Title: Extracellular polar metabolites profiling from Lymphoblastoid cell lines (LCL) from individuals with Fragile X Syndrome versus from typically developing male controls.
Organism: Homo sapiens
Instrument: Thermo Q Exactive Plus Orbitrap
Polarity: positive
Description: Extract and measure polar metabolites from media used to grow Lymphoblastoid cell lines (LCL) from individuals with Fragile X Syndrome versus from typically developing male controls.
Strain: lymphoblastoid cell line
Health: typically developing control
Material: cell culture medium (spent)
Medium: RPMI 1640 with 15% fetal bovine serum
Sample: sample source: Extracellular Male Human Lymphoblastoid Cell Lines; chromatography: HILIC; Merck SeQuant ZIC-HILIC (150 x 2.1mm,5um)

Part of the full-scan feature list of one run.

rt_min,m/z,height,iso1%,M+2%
4.24,88.076,6.0e6,-,-
4.26,335.105,1.0e7,18,4
4.26,137.046,4.2e6,6,-
4.26,251.077,2.7e6,12,-
4.26,124.087,5.1e5,-,-
4.29,688.217,5.8e5,39,-
4.36,111.092,5.9e6,-,-
4.36,222.116,2.3e6,10,5
4.36,96.081,1.6e6,-,-
4.36,144.982,1.2e6,-,-
4.36,146.980,5.4e5,-,-
4.36,100.076,5.0e5,-,-
4.38,72.081,1.4e6,-,-
4.38,159.091,1.1e6,10,-
4.38,112.087,6.7e5,-,-
4.38,153.066,5.0e5,-,-
4.43,112.051,7.8e5,-,-
4.45,114.037,5.6e5,-,-
4.50,184.097,5.3e5,-,-
4.53,220.118,3.0e7,10,1
4.53,375.098,4.4e6,17,4
4.53,410.119,1.3e6,21,10
4.53,114.037,6.8e5,-,-
4.53,242.099,5.7e5,14,-
4.53,331.108,5.5e5,19,-
4.55,353.138,5.3e5,14,-
4.60,353.116,6.4e7,17,4
4.60,245.095,3.0e6,10,7
4.60,290.123,1.1e6,14,7
4.60,70.066,5.7e5,-,-
4.60,96.056,5.1e5,-,-
4.62,309.126,1.4e7,15,4
4.62,111.092,5.1e6,-,-
4.62,160.042,3.9e6,8,6
4.62,202.107,2.3e6,10,-
4.62,104.107,1.3e6,-,-
4.62,307.110,1.1e6,17,11
4.62,257.128,8.0e5,19,-
4.62,128.053,6.2e5,-,-
4.62,227.084,5.4e5,-,-
4.64,198.087,4.5e7,9,1
4.64,263.121,2.5e6,17,4
4.64,180.076,2.3e6,8,-
4.64,138.066,1.7e6,8,-
4.64,87.092,6.8e5,-,-
4.67,466.175,3.4e6,23,4
4.67,120.081,1.2e6,-,-
4.67,114.091,6.6e5,-,-
4.67,114.037,6.1e5,-,-
4.69,111.092,6.5e6,-,-
4.69,115.087,3.0e6,6,-
4.69,231.149,5.5e5,-,-
4.69,199.084,5.4e5,-,-
4.69,114.060,5.2e5,-,-
4.72,158.117,1.6e6,-,-
4.76,114.066,2.9e8,5,-
4.76,115.063,3.3e6,7,-
4.79,227.125,9.2e6,11,-
4.79,74.097,7.2e6,-,-
4.79,113.107,6.5e6,-,-
4.79,171.076,6.0e6,7,-
4.79,115.123,2.1e6,-,-
4.79,96.081,1.7e6,-,-
4.79,166.072,1.0e6,7,-
4.81,218.138,1.0e7,11,-
4.81,86.060,5.6e6,-,-
4.81,115.063,3.3e6,-,-
4.81,103.054,1.8e6,-,-
4.81,114.072,8.1e5,-,-
4.86,687.214,1.6e6,-,-
4.88,86.060,6.1e6,5,-
4.88,136.048,1.6e6,-,-
4.88,146.081,1.6e6,8,-
4.88,144.081,1.0e6,-,-
4.91,72.081,1.7e6,-,-
4.93,166.086,6.2e7,10,-
4.93,137.046,8.0e5,-,-
4.93,131.049,7.5e5,11,-
4.93,190.086,6.7e5,9,-
4.93,107.049,6.5e5,-,-
4.95,120.081,6.1e7,9,-
4.95,158.117,2.6e7,9,-
4.95,103.054,4.1e6,9,-
4.95,96.081,1.9e6,-,-
4.95,118.065,1.8e6,11,5
4.95,144.081,1.1e6,13,-
4.95,149.060,9.4e5,10,-
4.95,241.154,8.6e5,13,-
4.95,95.061,7.9e5,-,-
4.95,91.055,5.9e5,-,-
4.98,255.097,3.9e6,12,-
5.00,88.076,6.9e6,-,-
5.00,234.077,1.4e6,12,5
5.00,210.050,6.5e5,14,-
5.02,159.027,2.0e6,-,-
5.02,294.154,1.0e6,14,-
5.05,141.066,5.9e6,7,-
5.05,111.092,5.6e6,-,-
5.05,229.154,2.2e6,12,-
5.07,115.123,2.3e6,-,-
